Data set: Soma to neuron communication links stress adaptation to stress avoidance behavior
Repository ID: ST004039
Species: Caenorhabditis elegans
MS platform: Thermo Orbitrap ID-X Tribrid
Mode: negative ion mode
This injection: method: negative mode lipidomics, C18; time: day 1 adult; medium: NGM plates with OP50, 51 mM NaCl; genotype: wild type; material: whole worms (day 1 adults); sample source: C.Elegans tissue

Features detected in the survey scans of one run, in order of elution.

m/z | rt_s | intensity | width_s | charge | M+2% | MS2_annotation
265.1477 | 39 | 7.4e5 | 7 | - | - |
355.1096 | 42 | 7.9e5 | 9 | 1 | 40 | C13H24ClN2O5S-
382.1285 | 42 | 5.5e5 | 6 | - | - |
305.0229 | 44 | 1.0e6 | 5 | - | - |
387.0257 | 44 | 4.9e5 | 5 | - | - |
277.1226 | 46 | 2.3e6 | 6 | 1 | - |
319.1331 | 46 | 1.9e6 | 6 | 1 | - | C13H23N2O5S-
485.1924 | 47 | 5.3e5 | 8 | 1 | - |
361.1799 | 50 | 1.2e6 | 9 | 1 | 5 |
457.1612 | 50 | 9.2e5 | 9 | 1 | - |
299.0262 | 52 | 3.2e6 | 11 | 1 | 12 |
300.0256 | 52 | 5.7e5 | 11 | - | - |
424.1755 | 52 | 5.5e5 | 8 | 1 | - |
373.0448 | 61 | 2.1e6 | 14 | - | - |
263.0646 | 64 | 5.7e5 | 12 | 1 | - |
265.1477 | 65 | 3.2e6 | 12 | 1 | 4 |
374.2444 | 65 | 2.0e6 | 11 | 1 | - |
434.2656 | 65 | 1.2e6 | 9 | 1 | - |
293.0700 | 67 | 2.0e6 | 11 | 1 | 9 |
293.1755 | 67 | 1.1e6 | 12 | 1 | - | C17H25O4-
449.1732 | 70 | 9.8e5 | 14 | 1 | 29 |
473.2177 | 71 | 6.2e7 | 12 | 1 | 5 |
367.0885 | 71 | 2.0e6 | 26 | 1 | 16 |
459.2020 | 71 | 1.0e6 | 12 | 1 | - |
433.0115 | 71 | 7.8e5 | 11 | 1 | 22 |
445.1991 | 73 | 1.3e6 | 14 | - | - |
436.2465 | 78 | 9.1e5 | 9 | 1 | - | C20H39NO7P-
293.1244 | 81 | 2.0e6 | 11 | 1 | 6 |
265.1477 | 84 | 4.6e6 | 8 | 1 | 4 |
293.1393 | 91 | 8.8e5 | 14 | 1 | - |
600.3303 | 106 | 3.6e6 | 14 | 1 | 7 | C30H51NO9P-
441.1073 | 106 | 5.8e5 | 21 | 1 | 18 |
498.2621 | 109 | 1.6e6 | 9 | 1 | 4 | LPE 20:5, C25H42NO7P [M-H]-
323.1170 | 114 | 5.5e5 | 12 | 1 | 13 |
576.3303 | 117 | 6.7e5 | 14 | 1 | - |
293.1791 | 128 | 1.4e6 | 6 | 1 | - |
328.2491 | 129 | 2.6e6 | 12 | 1 | - | C18H34NO4-
373.0447 | 132 | 8.6e5 | 12 | - | - |
602.3459 | 134 | 1.0e6 | 14 | 1 | 8 |
316.2491 | 134 | 7.2e5 | 11 | 1 | - | C17H34NO4-
307.1221 | 138 | 3.4e6 | 14 | 1 | 10 |
291.0908 | 140 | 5.8e5 | 14 | 1 | - |
540.3303 | 143 | 1.3e6 | 11 | 1 | 6 |
476.2778 | 147 | 1.9e6 | 8 | 1 | - | LPE 18:2, C23H44NO7P [M-H]-
354.2645 | 149 | 8.1e5 | 12 | 1 | - | C20H36NO4-
578.3459 | 151 | 2.2e6 | 11 | 1 | 6 |
438.2621 | 152 | 9.1e5 | 6 | 1 | - |
342.2646 | 164 | 7.9e6 | 11 | 1 | 2 | C19H36NO4-
404.2801 | 166 | 1.7e6 | 12 | 1 | 4 | C24H38NO4-
464.2778 | 167 | 1.3e6 | 8 | 1 | 4 | LPE 17:1, C22H44NO7P [M-H]-
299.2589 | 169 | 1.4e6 | 17 | 1 | - |
502.2933 | 169 | 5.3e5 | 8 | 1 | - | C25H46NO7P [M-H]-
566.3458 | 172 | 3.9e6 | 9 | 1 | 5 | C27H53NO9P-
439.2848 | 172 | 1.1e6 | 32 | - | - | C28H39O4-
604.3615 | 172 | 8.2e5 | 11 | 1 | 7 |
435.1511 | 173 | 1.0e6 | 12 | 1 | 10 |
301.1659 | 176 | 1.3e7 | 12 | 1 | 6 |
361.1867 | 176 | 6.0e6 | 12 | 1 | 6 |
302.1652 | 176 | 8.5e5 | 12 | 1 | 14 |
347.1710 | 176 | 5.4e5 | 14 | 1 | - |
380.2801 | 178 | 1.3e6 | 12 | 1 | - |
456.8560 | 178 | 7.4e5 | 12 | 1 | 104 |
464.2777 | 181 | 1.5e6 | 6 | 1 | - | LPE 17:1, C22H44NO7P [M-H]-
473.2822 | 181 | 1.1e6 | 6 | 1 | - |
435.2747 | 184 | 2.2e6 | 12 | 1 | 4 | C25H39O6-
554.3459 | 187 | 5.7e5 | 11 | 1 | - |
287.2014 | 190 | 8.3e5 | 14 | 1 | - |
427.1096 | 190 | 5.2e5 | 12 | 1 | 10 |
356.2802 | 192 | 1.5e6 | 12 | 1 | - | C20H38NO4-
478.2934 | 193 | 7.3e6 | 8 | 1 | 4 | C23H46NO7P [M-H]-
374.2907 | 193 | 1.0e6 | 11 | 1 | - | C20H40NO5-
314.2698 | 193 | 1.0e6 | 11 | 1 | - |
275.2014 | 195 | 3.4e6 | 12 | 1 | 2 | C18H27O2-
580.3615 | 196 | 5.9e6 | 9 | 1 | 6 |
441.2026 | 196 | 2.3e6 | 6 | 1 | 4 |
587.4054 | 198 | 8.3e6 | 9 | 1 | 5 |
452.2777 | 198 | 3.5e6 | 6 | 1 | - | LPE 16:0, C21H44NO7P [M-H]-
586.3991 | 198 | 5.7e5 | 9 | - | - |
310.2385 | 199 | 6.2e5 | 11 | 1 | - | C18H32NO3-
299.2014 | 201 | 7.5e5 | 11 | 1 | - |
478.2934 | 205 | 6.9e6 | 8 | 1 | 4 |
485.3373 | 207 | 1.7e6 | 6 | 1 | - |
475.3271 | 208 | 2.3e6 | 9 | 1 | 4 |
506.2883 | 208 | 1.4e6 | 6 | 1 | - | C24H45NO8P-
251.2014 | 210 | 1.7e6 | 9 | 1 | - |
437.2904 | 210 | 7.7e5 | 15 | 1 | - |
382.2958 | 210 | 6.3e5 | 8 | 1 | - | C22H40NO4-
568.3616 | 211 | 1.9e6 | 8 | 1 | - |
509.1699 | 211 | 6.4e5 | 8 | 1 | - |
301.2083 | 215 | 1.1e6 | 6 | - | - |
301.2273 | 215 | 8.0e5 | 9 | - | - |
489.2774 | 215 | 7.3e5 | 6 | - | - |
257.2272 | 216 | 3.5e6 | 9 | 1 | - |
625.4230 | 216 | 8.6e5 | 6 | - | - | C40H58NaO4-
339.2900 | 216 | 5.6e5 | 46 | 1 | - |
301.2171 | 218 | 1.6e8 | 8 | 1 | 2 | C20H29O2-
466.2934 | 218 | 8.0e6 | 6 | 1 | - | LPE 17:0, C22H46NO7P [M-H]-
383.2198 | 218 | 3.7e6 | 9 | 1 | 3 |
603.4415 | 218 | 2.4e6 | 6 | 1 | - | C40H59O4-
646.5046 | 218 | 1.5e6 | 6 | 1 | - |
626.4262 | 218 | 5.8e5 | 5 | - | - |
404.3012 | 219 | 4.1e6 | 8 | 1 | - | C21H42NO6-
312.2541 | 219 | 2.5e6 | 8 | 1 | - | C18H34NO3-
344.2801 | 219 | 9.5e5 | 8 | 1 | - | C19H38NO4-
295.2639 | 219 | 5.0e5 | 9 | 1 | - |
297.2433 | 221 | 8.9e5 | 116 | 1 | - | C18H33O3-
413.2903 | 222 | 6.5e5 | 12 | 1 | - |
299.2589 | 222 | 5.3e5 | 17 | 1 | - |
289.2171 | 224 | 1.1e6 | 8 | 1 | - |
370.2959 | 224 | 8.7e5 | 6 | 1 | - | C21H40NO4-
695.3110 | 225 | 5.4e6 | 8 | 1 | 9 |
277.2171 | 227 | 1.9e7 | 8 | 1 | 2 |
341.2693 | 227 | 3.6e6 | 6 | 1 | 2 |
359.2199 | 227 | 6.2e5 | 8 | - | - |
381.3369 | 227 | 6.2e5 | 33 | 1 | - |
594.3772 | 228 | 4.8e6 | 8 | 1 | 7 |
265.2171 | 231 | 2.0e6 | 8 | 1 | - |
492.3090 | 234 | 2.9e6 | 6 | 1 | - |
441.1073 | 234 | 6.3e5 | 11 | 1 | 18 |
439.3060 | 236 | 6.5e5 | 9 | 1 | - |
509.1699 | 236 | 5.1e5 | 9 | 1 | 14 |
303.2328 | 237 | 3.8e7 | 8 | 1 | 2 | C20H32O2 [M-H]-
385.2355 | 237 | 1.3e6 | 8 | 1 | - |
253.2171 | 240 | 9.9e6 | 8 | 1 | 2 |
384.3114 | 240 | 1.1e6 | 6 | 1 | - | C22H42NO4-
582.3772 | 240 | 9.9e5 | 8 | 1 | - | LPC 18:0, C26H54NO7P [M+CH3COO]-
450.2984 | 242 | 6.0e5 | 6 | - | - | C22H45NO6P-
375.1844 | 245 | 5.6e6 | 12 | 1 | 11 |
401.2903 | 245 | 1.3e6 | 14 | 1 | - | C22H41O6-
291.2327 | 245 | 1.1e6 | 6 | 1 | - |
489.3427 | 246 | 1.0e6 | 8 | 1 | - |
313.2745 | 246 | 5.1e5 | 8 | 1 | - |
480.3090 | 248 | 6.6e6 | 6 | 1 | 4 |
279.2328 | 254 | 6.1e7 | 8 | 1 | 2 |
361.2355 | 254 | 1.9e6 | 6 | 1 | - |
389.2904 | 257 | 2.9e6 | 8 | 1 | 2 | C21H41O6-
478.3298 | 259 | 1.0e6 | 6 | 1 | - | C24H49NO6P-
382.3323 | 260 | 5.0e5 | 8 | 1 | - |
422.3500 | 262 | 2.4e6 | 6 | 1 | - |
415.3060 | 262 | 1.7e6 | 15 | 1 | - | C23H43O6-
503.2138 | 265 | 8.9e5 | 9 | 1 | 11 |
494.3248 | 266 | 5.0e5 | 6 | - | - |
464.3143 | 269 | 1.0e7 | 6 | 1 | 4 | C23H47NO6P-
396.2176 | 269 | 1.4e6 | 8 | 1 | - |
546.3174 | 269 | 5.3e5 | 6 | - | - |
305.2485 | 271 | 3.2e7 | 8 | 1 | 2 | C20H34O2 [M-H]-
387.2513 | 271 | 1.1e6 | 8 | 1 | - |
466.3298 | 274 | 5.6e6 | 8 | 1 | - |
494.3247 | 275 | 7.7e5 | 6 | 1 | - | C24H49NO7P-
267.2328 | 277 | 6.6e7 | 8 | 1 | 1 |
351.2324 | 277 | 4.0e6 | 8 | 1 | - |
349.2355 | 277 | 1.9e6 | 8 | 1 | - | C19H34NaO4-
619.4726 | 277 | 7.3e5 | 5 | - | - |
449.2030 | 277 | 5.4e5 | 11 | 1 | 11 |
293.2484 | 281 | 1.6e6 | 8 | 1 | - |
255.2225 | 289 | 5.9e5 | 11 | - | - |
495.1723 | 291 | 8.1e5 | 17 | - | - |
255.2328 | 292 | 1.5e8 | 6 | 1 | 1 |
337.2358 | 292 | 3.4e6 | 9 | 1 | - |
511.4727 | 292 | 1.0e6 | 6 | - | - | C32H63O4-
419.2386 | 292 | 6.1e5 | 8 | - | - |
386.3271 | 292 | 5.5e5 | 6 | 1 | - |
429.3217 | 292 | 5.4e5 | 8 | - | - |
255.2416 | 294 | 8.8e5 | 8 | - | - |
281.2387 | 297 | 8.9e5 | 8 | - | - |
281.2587 | 297 | 7.8e5 | 8 | - | - |
281.2484 | 298 | 1.5e8 | 8 | 1 | 1 |
363.2512 | 298 | 3.9e6 | 6 | 1 | - | C20H36NaO4-
563.5040 | 298 | 9.9e5 | 6 | 1 | - | C36H67O4-
429.3217 | 301 | 9.6e5 | 8 | 1 | - |
478.3298 | 301 | 6.7e5 | 6 | 1 | - | C24H49NO6P-
508.3405 | 307 | 1.0e6 | 6 | 1 | - |
307.2641 | 313 | 8.0e6 | 8 | 1 | 2 |
383.3526 | 313 | 9.6e5 | 8 | 1 | - |
269.2485 | 318 | 2.2e7 | 8 | 1 | 2 |
351.2512 | 318 | 8.0e5 | 8 | 1 | - |
627.5563 | 320 | 7.0e5 | 6 | 1 | - |
417.3218 | 323 | 2.7e7 | 8 | 1 | 3 |
393.2772 | 323 | 6.1e5 | 8 | 1 | 36 |
269.2485 | 330 | 8.5e6 | 6 | 1 | - |
856.5120 | 330 | 7.9e5 | 8 | 1 | 15 | PC 38:10, C46H72NO8P [M+CH3COO]-
559.4576 | 333 | 5.2e5 | 8 | 1 | - |
295.2641 | 335 | 6.7e6 | 9 | 1 | 2 |
355.3213 | 341 | 8.3e5 | 9 | 1 | - |
832.5122 | 344 | 7.1e5 | 12 | 1 | 16 | PC 36:8, C44H72NO8P [M+CH3COO]-
295.2641 | 350 | 5.7e7 | 8 | 1 | 2 |
377.2669 | 350 | 1.9e6 | 8 | 1 | - | C21H38NaO4-
797.4386 | 352 | 1.2e6 | 6 | 1 | 13 |
753.4488 | 359 | 6.9e6 | 6 | 1 | 13 | *OCC(COP(=O)(O)OC)O* with * = 2 chains, 40:10 in total, C44H67O8P [M-H]-
870.5273 | 359 | 2.4e6 | 9 | 1 | 16 | PC 39:10, C47H74NO8P [M+CH3COO]-
443.2470 | 364 | 2.1e7 | 9 | 1 | 10 |
858.5274 | 365 | 7.4e6 | 9 | 1 | 16 | PC 38:9, C46H74NO8P [M+CH3COO]-
283.2561 | 374 | 1.6e6 | 6 | 1 | - |
283.2538 | 374 | 1.4e6 | 9 | 1 | - |
283.2641 | 376 | 1.4e8 | 9 | 1 | 2 |
365.2668 | 376 | 3.8e6 | 9 | 1 | 2 |
567.5352 | 376 | 1.6e6 | 6 | 1 | - | C36H71O4-
625.5769 | 376 | 6.8e5 | 8 | 1 | - |
401.3267 | 377 | 2.2e6 | 8 | 1 | - |
283.2723 | 377 | 9.0e5 | 9 | - | - |
309.2796 | 379 | 5.0e6 | 8 | 1 | - |
411.3474 | 382 | 9.1e5 | 8 | 1 | - | C25H47O4-
729.4492 | 382 | 9.0e5 | 6 | 1 | 12 |
846.5276 | 382 | 7.6e5 | 9 | 1 | 18 | PC 37:8, C45H74NO8P [M+CH3COO]-
834.5278 | 387 | 1.7e6 | 9 | 1 | 16 | PC 36:7, C44H74NO8P [M+CH3COO]-
409.3682 | 388 | 5.1e6 | 6 | 1 | 5 |
756.4594 | 388 | 6.3e5 | 6 | 1 | 12 | PE 38:9, C43H68NO8P [M-H]-
411.3837 | 391 | 5.9e5 | 8 | 1 | - |
884.5433 | 396 | 3.5e7 | 12 | 1 | 16 | PC 40:10, C48H76NO8P [M+CH3COO]-
755.4644 | 396 | 1.4e6 | 8 | 1 | - | C44H68O8P-
309.2796 | 397 | 5.3e5 | 9 | 1 | - |
538.4108 | 400 | 4.7e6 | 8 | 1 | 7 |
564.3437 | 406 | 4.0e6 | 11 | 1 | 8 |
346.1767 | 406 | 1.6e6 | 9 | 1 | - |
517.2656 | 408 | 1.3e6 | 11 | 1 | 10 |
297.2796 | 411 | 3.4e6 | 8 | 1 | 2 |
810.5065 | 412 | 1.2e6 | 8 | 1 | 14 | C47H74NO8P [M-H]-
755.4646 | 412 | 1.1e6 | 8 | 1 | 15 | C44H68O8P-
872.5429 | 414 | 1.5e6 | 9 | 1 | 17 | PC 39:9, C47H76NO8P [M+CH3COO]-
782.4753 | 422 | 2.2e6 | 8 | 1 | 15 | PE 40:10, C45H70NO8P [M-H]-
860.5431 | 423 | 1.5e7 | 12 | 1 | 16 | PC 38:8, C46H76NO8P [M+CH3COO]-
822.5278 | 425 | 1.1e6 | 9 | 1 | 14 | PC 35:6, C43H74NO8P [M+CH3COO]-
297.2796 | 429 | 5.2e6 | 8 | 1 | 2 |
848.5430 | 431 | 2.1e6 | 11 | 1 | 15 | PC 37:7, C45H76NO8P [M+CH3COO]-
731.4647 | 432 | 1.6e6 | 9 | 1 | 13 | C42H68O8P-
563.2348 | 432 | 7.6e5 | 11 | 1 | 16 |
618.4765 | 432 | 6.7e5 | 8 | 1 | - |
425.3632 | 434 | 1.7e7 | 8 | 1 | 4 | C26H49O4-
383.3525 | 434 | 1.0e6 | 11 | 1 | - | C24H47O3-
693.4492 | 435 | 7.6e5 | 8 | 1 | - | C39H66O8P-
886.5588 | 437 | 1.6e7 | 12 | 1 | 17 | PC 40:9, C48H78NO8P [M+CH3COO]-
798.5280 | 444 | 9.3e5 | 15 | 1 | 13 | PC 33:4, C41H74NO8P [M+CH3COO]-
881.5168 | 446 | 2.6e6 | 6 | 1 | 16 |
810.5278 | 447 | 5.5e6 | 8 | 1 | 13 | PC 34:5, C42H74NO8P [M+CH3COO]-
409.3107 | 450 | 7.6e6 | 8 | 1 | 4 |
758.4757 | 450 | 1.8e6 | 9 | 1 | 14 | PE 38:8, C43H70NO8P [M-H]-
323.2953 | 452 | 1.0e6 | 8 | 1 | - |
862.5587 | 454 | 1.5e6 | 8 | - | - | PC 38:7, C46H78NO8P [M+CH3COO]-
757.4802 | 457 | 1.1e6 | 9 | - | - | C44H70O8P-
836.5431 | 458 | 4.1e6 | 15 | 1 | 14 | PC 36:6, C44H76NO8P [M+CH3COO]-
874.5589 | 458 | 7.6e5 | 14 | 1 | 19 | PC 39:8, C47H78NO8P [M+CH3COO]-
886.5588 | 460 | 1.3e7 | 9 | 1 | 17 | PC 40:9, C48H78NO8P [M+CH3COO]-
784.4912 | 467 | 2.1e6 | 8 | 1 | 15 | PE 40:9, C45H72NO8P [M-H]-
812.5437 | 470 | 5.9e5 | 11 | 1 | 15 |
719.4649 | 475 | 1.2e6 | 8 | 1 | 13 | C41H68O8P-
786.5280 | 475 | 5.4e5 | 9 | 1 | 10 | PC 32:3, C40H74NO8P [M+CH3COO]-
708.4600 | 476 | 9.6e5 | 9 | 1 | 12 |
862.5590 | 481 | 1.9e7 | 14 | 1 | 16 | PC 38:7, C46H78NO8P [M+CH3COO]-
888.5742 | 482 | 1.3e6 | 9 | 1 | 22 | PC 40:8, C48H80NO8P [M+CH3COO]-
824.5436 | 485 | 1.3e7 | 9 | 1 | 14 | PC 35:5, C43H76NO8P [M+CH3COO]-
820.5121 | 489 | 7.2e5 | 8 | 1 | 13 |
337.3110 | 489 | 5.5e5 | 8 | 1 | - |
311.2954 | 490 | 1.1e7 | 8 | 1 | 2 |
812.5436 | 490 | 1.7e6 | 9 | 1 | 15 |
437.3995 | 495 | 1.9e6 | 9 | 1 | 5 |
850.5587 | 496 | 3.8e6 | 12 | 1 | 15 | PC 37:6, C45H78NO8P [M+CH3COO]-
259.1184 | 496 | 6.8e5 | 857 | 1 | - | C12H19O6-
439.4151 | 496 | 5.5e5 | 9 | 1 | - |
800.5435 | 499 | 1.6e6 | 9 | 1 | 13 | PC 33:3, C41H76NO8P [M+CH3COO]-
788.5224 | 502 | 1.4e6 | 8 | 1 | 14 | C45H75NO8P-
750.5068 | 505 | 9.3e5 | 9 | 1 | 13 | C42H74NO8P [M-H]-
888.5744 | 508 | 1.2e7 | 14 | 1 | 17 | PC 40:8, C48H80NO8P [M+CH3COO]-
733.4804 | 510 | 4.9e6 | 9 | 1 | 12 | C42H70O8P-
760.4911 | 514 | 2.9e6 | 9 | 1 | 11 | PE 38:7, C43H72NO8P [M-H]-
566.4421 | 516 | 2.8e6 | 8 | 1 | 7 |
800.5435 | 516 | 2.0e6 | 11 | 1 | 14 | PC 33:3, C41H76NO8P [M+CH3COO]-
722.4756 | 517 | 2.1e6 | 8 | 1 | 11 |
895.5323 | 517 | 6.5e5 | 8 | 1 | 19 | PI 39:6, C48H81O13P [M-H]-
812.5435 | 519 | 8.1e5 | 8 | 1 | 15 | PC 34:4, C42H76NO8P [M+CH3COO]-
838.5588 | 524 | 3.2e6 | 21 | 1 | 16 | PC 36:5, C44H78NO8P [M+CH3COO]-
710.4753 | 524 | 7.3e5 | 9 | 1 | 11 |
808.5121 | 524 | 7.1e5 | 9 | 1 | 16 |
864.5742 | 528 | 5.0e6 | 9 | 1 | 18 | PC 38:6, C46H80NO8P [M+CH3COO]-
850.5591 | 531 | 1.9e7 | 9 | 1 | 15 | PC 37:6, C45H78NO8P [M+CH3COO]-
814.5379 | 531 | 5.3e5 | 11 | 1 | 16 | C47H77NO8P-
888.5743 | 536 | 8.4e5 | 9 | 1 | - | PC 40:8, C48H80NO8P [M+CH3COO]-
788.5435 | 537 | 2.4e6 | 8 | 1 | 12 |
876.5744 | 539 | 8.8e5 | 12 | 1 | 18 | PC 39:7, C47H80NO8P [M+CH3COO]-
786.5067 | 545 | 1.3e6 | 11 | 1 | 16 | PE 40:8, C45H74NO8P [M-H]-
660.4603 | 545 | 5.4e5 | 9 | 1 | - |
826.5591 | 546 | 3.4e6 | 12 | 1 | - |
838.5588 | 546 | 2.2e6 | 11 | 1 | 15 | PC 36:5, C44H78NO8P [M+CH3COO]-
721.4805 | 546 | 7.2e5 | 9 | - | - |
748.4910 | 549 | 7.6e5 | 11 | 1 | 12 | PE 37:6, C42H72NO8P [M-H]-
814.5592 | 551 | 2.8e6 | 9 | 1 | 15 | PC 34:3, C42H78NO8P [M+CH3COO]-
698.4756 | 551 | 9.3e5 | 12 | 1 | 8 | PE 33:3, C38H70NO8P [M-H]-
776.5223 | 552 | 1.1e6 | 9 | 1 | 13 | C44H76NO8P [M-H]-
776.5439 | 552 | 1.0e6 | 9 | 1 | 14 |
627.5200 | 554 | 1.1e6 | 8 | 1 | - |
883.5325 | 555 | 5.0e6 | 8 | 1 | 16 |
453.3944 | 555 | 1.9e6 | 8 | 1 | - | C28H53O4-
710.4755 | 555 | 6.1e5 | 8 | 1 | 11 |
325.3110 | 559 | 7.4e6 | 9 | 1 | 2 |
735.4961 | 559 | 7.5e5 | 9 | - | - | C42H72O8P-
629.5356 | 560 | 1.4e7 | 8 | 1 | 9 |
736.4908 | 560 | 6.7e5 | 9 | 1 | 11 |
788.5436 | 560 | 6.1e5 | 9 | 1 | - | PC 32:2, C40H76NO8P [M+CH3COO]-
890.5900 | 562 | 3.3e6 | 8 | 1 | 18 | PC 40:7, C48H82NO8P [M+CH3COO]-
826.5592 | 565 | 3.6e6 | 11 | 1 | 16 |
693.4728 | 565 | 6.2e5 | 9 | 1 | 11 |
762.5068 | 565 | 5.4e5 | 11 | 1 | 22 | PE 38:6, C43H74NO8P [M-H]-
838.5589 | 566 | 4.8e6 | 8 | 1 | 15 | PC 36:5, C44H78NO8P [M+CH3COO]-
748.4911 | 569 | 2.9e6 | 8 | 1 | 13 | PE 37:6, C42H72NO8P [M-H]-
724.4914 | 569 | 9.7e5 | 8 | 1 | 11 | PE 35:4, C40H72NO8P [M-H]-
864.5748 | 571 | 3.5e7 | 11 | 1 | 16 | PC 38:6, C46H80NO8P [M+CH3COO]-
686.4757 | 575 | 1.6e6 | 8 | 1 | 11 |
840.5744 | 580 | 4.6e6 | 18 | 1 | 15 |
802.5592 | 583 | 4.7e6 | 11 | 1 | 13 | PC 33:2, C41H78NO8P [M+CH3COO]-
852.5744 | 583 | 4.3e6 | 9 | 1 | 16 | PC 37:5, C45H80NO8P [M+CH3COO]-
740.5454 | 583 | 2.4e6 | 9 | 1 | 11 |
776.5436 | 589 | 1.0e6 | 8 | 1 | 10 | PC 31:1, C39H76NO8P [M+CH3COO]-
712.4913 | 589 | 7.0e5 | 9 | 1 | 12 | PE 34:3, C39H72NO8P [M-H]-
674.4757 | 590 | 7.8e5 | 9 | 1 | 9 | PE 31:1, C36H70NO8P [M-H]-
747.4962 | 592 | 1.3e6 | 9 | 1 | 13 |
790.5380 | 595 | 4.2e6 | 8 | 1 | 13 | C45H77NO8P-
890.5899 | 595 | 3.7e6 | 14 | 1 | 17 | PC 40:7, C48H82NO8P [M+CH3COO]-
828.5748 | 595 | 8.1e5 | 11 | 1 | 15 |
790.5594 | 598 | 7.5e5 | 9 | 1 | 10 | C42H81NO10P-
724.4912 | 603 | 1.2e6 | 11 | 1 | 12 | PE 35:4, C40H72NO8P [M-H]-
814.5591 | 603 | 1.1e6 | 9 | 1 | 12 | PC 34:3, C42H78NO8P [M+CH3COO]-
802.5591 | 604 | 2.6e6 | 9 | 1 | 14 | PC 33:2, C41H78NO8P [M+CH3COO]-
736.4914 | 606 | 1.1e7 | 8 | 1 | 11 |
822.5277 | 606 | 1.2e6 | 8 | 1 | 15 | C45H77NO10P-
840.5743 | 607 | 5.0e6 | 12 | 1 | 15 |
585.3284 | 609 | 1.5e7 | 11 | 1 | 10 |
711.4961 | 609 | 8.4e5 | 9 | - | - | C40H73O8P [M-H]-
762.5068 | 610 | 2.1e7 | 9 | 1 | 13 |
852.5743 | 613 | 8.5e6 | 11 | 1 | 14 | PC 37:5, C45H80NO8P [M+CH3COO]-
719.4884 | 615 | 1.6e7 | 9 | 1 | 13 |
828.5748 | 618 | 2.6e6 | 11 | 1 | 15 | PC 35:3, C43H80NO8P [M+CH3COO]-
750.5067 | 619 | 1.0e6 | 11 | 1 | 12 | PE 37:5, C42H74NO8P [M-H]-
738.5071 | 619 | 9.7e5 | 18 | 1 | 13 | PE 36:4, C41H74NO8P [M-H]-
659.5462 | 621 | 9.3e5 | 9 | 1 | 11 |
700.4914 | 622 | 2.5e6 | 9 | 1 | 9 | PE 33:2, C38H72NO8P [M-H]-
662.4760 | 622 | 5.9e5 | 9 | 1 | - | PE 30:0, C35H70NO8P [M-H]-
712.4913 | 622 | 5.9e5 | 9 | 1 | 11 | PE 34:3, C39H72NO8P [M-H]-
866.5902 | 625 | 1.1e7 | 11 | 1 | 16 | PC 38:5, C46H82NO8P [M+CH3COO]-
674.4758 | 630 | 1.3e6 | 9 | 1 | 9 | PE 31:1, C36H70NO8P [M-H]-
467.4465 | 632 | 7.3e5 | 8 | 1 | - |
339.3265 | 635 | 1.1e7 | 9 | 1 | 3 |
790.5592 | 635 | 2.6e6 | 14 | 1 | 12 | PC 32:1, C40H78NO8P [M+CH3COO]-
828.5748 | 636 | 1.1e7 | 12 | 1 | 14 |
852.5743 | 636 | 2.0e6 | 11 | 1 | - | PC 37:5, C45H80NO8P [M+CH3COO]-
788.5220 | 636 | 5.9e5 | 9 | 1 | 13 | PE 40:7, C45H76NO8P [M-H]-
778.5380 | 638 | 6.3e5 | 9 | 1 | 15 |
796.6523 | 639 | 1.5e6 | 9 | 1 | 13 |
671.5461 | 642 | 5.0e5 | 8 | 1 | - |
712.4912 | 644 | 3.2e6 | 9 | 1 | 10 | PE 34:3, C39H72NO8P [M-H]-
700.4912 | 645 | 1.6e6 | 9 | 1 | 9 | PE 33:2, C38H72NO8P [M-H]-
738.5069 | 648 | 4.1e6 | 9 | 1 | 12 | PE 36:4, C41H74NO8P [M-H]-
816.5747 | 650 | 4.1e6 | 11 | 1 | 14 | PC 34:2, C42H80NO8P [M+CH3COO]-
892.6055 | 650 | 1.3e6 | 11 | 1 | 19 | PC 40:6, C48H84NO8P [M+CH3COO]-
792.5530 | 650 | 8.9e5 | 9 | 1 | 14 |
773.5324 | 651 | 8.2e5 | 9 | 1 | 15 | PG 36:2, C42H79O10P [M-H]-
750.5069 | 654 | 2.2e7 | 9 | 1 | 12 |
726.5070 | 657 | 7.4e5 | 14 | 1 | - | PE 35:3, C40H74NO8P [M-H]-
695.4884 | 659 | 1.7e6 | 11 | 1 | 12 |
866.5901 | 660 | 3.9e6 | 9 | 1 | 17 | PC 38:5, C46H82NO8P [M+CH3COO]-
738.5070 | 662 | 2.0e6 | 9 | 1 | 11 | PE 36:4, C41H74NO8P [M-H]-
754.5381 | 662 | 1.1e6 | 8 | 1 | 12 | C42H78NO8P [M-H]-
878.5903 | 664 | 1.9e7 | 11 | 1 | 16 | PC 39:6, C47H82NO8P [M+CH3COO]-
806.5329 | 664 | 1.0e6 | 8 | 1 | 13 |
699.4961 | 665 | 6.4e5 | 9 | - | - | C39H73O8P [M-H]-
764.5225 | 667 | 3.4e6 | 11 | 1 | 13 | PE 38:5, C43H76NO8P [M-H]-
854.5901 | 673 | 3.9e6 | 12 | 1 | 15 | PC 37:4, C45H82NO8P [M+CH3COO]-
816.5748 | 676 | 2.9e6 | 11 | 1 | 13 | PC 34:2, C42H80NO8P [M+CH3COO]-
800.5436 | 676 | 9.3e5 | 9 | 1 | 13 |
774.5279 | 676 | 5.0e5 | 12 | 1 | - |
750.5068 | 679 | 1.1e7 | 9 | 1 | 12 | PE 37:5, C42H74NO8P [M-H]-
726.5071 | 679 | 2.7e6 | 11 | 1 | 10 | PE 35:3, C40H74NO8P [M-H]-
776.5223 | 679 | 1.3e6 | 14 | 1 | 13 | PE 39:6, C44H76NO8P [M-H]-
688.4914 | 680 | 3.6e6 | 17 | 1 | 12 |
842.5903 | 682 | 1.4e7 | 12 | 1 | 15 |
721.5041 | 682 | 3.2e6 | 11 | 1 | 15 |
804.5750 | 683 | 3.7e6 | 14 | 1 | 14 |
792.5537 | 686 | 5.8e5 | 11 | 1 | - |
804.5533 | 689 | 1.9e6 | 8 | 1 | 14 | C46H80NO8P [M-H]-
714.5071 | 692 | 2.7e6 | 11 | 1 | 10 | PE 34:2, C39H74NO8P [M-H]-
816.5749 | 694 | 8.0e6 | 11 | 1 | 14 | PC 34:2, C42H80NO8P [M+CH3COO]-
726.5071 | 694 | 3.1e6 | 8 | 1 | 11 |
655.5512 | 697 | 5.7e5 | 9 | 1 | - |
738.5070 | 699 | 1.6e6 | 8 | 1 | 11 | PE 36:4, C41H74NO8P [M-H]-
830.5904 | 700 | 2.6e6 | 9 | 1 | 17 | PC 35:2, C43H82NO8P [M+CH3COO]-
764.5224 | 703 | 1.8e6 | 9 | 1 | 12 | PE 38:5, C43H76NO8P [M-H]-
657.5671 | 705 | 3.2e7 | 9 | 1 | 10 |
854.5900 | 705 | 2.6e6 | 9 | 1 | 16 | PC 37:4, C45H82NO8P [M+CH3COO]-
643.5514 | 705 | 5.0e5 | 9 | 1 | 12 |
776.5223 | 708 | 3.2e6 | 9 | 1 | 13 | PE 39:6, C44H76NO8P [M-H]-
892.6056 | 708 | 1.7e6 | 9 | 1 | 15 | PC 40:6, C48H84NO8P [M+CH3COO]-
768.5537 | 708 | 1.0e6 | 11 | 1 | 11 | C43H80NO8P [M-H]-
671.5463 | 709 | 3.4e7 | 8 | 1 | 10 |
811.6187 | 711 | 7.2e6 | 9 | 1 | 13 |
866.5900 | 711 | 4.1e6 | 11 | 1 | - | PC 38:5, C46H82NO8P [M+CH3COO]-
529.4470 | 712 | 5.1e5 | 9 | 1 | - |
810.6125 | 712 | 5.1e5 | 9 | - | - |
752.5225 | 714 | 3.0e6 | 9 | 1 | 12 | PE 37:4, C42H76NO8P [M-H]-
721.5042 | 714 | 2.9e6 | 9 | 1 | 14 |
353.3421 | 717 | 4.6e6 | 9 | 1 | 3 |
671.4888 | 717 | 5.9e5 | 9 | 1 | - |
726.5071 | 720 | 1.5e6 | 9 | 1 | 11 |
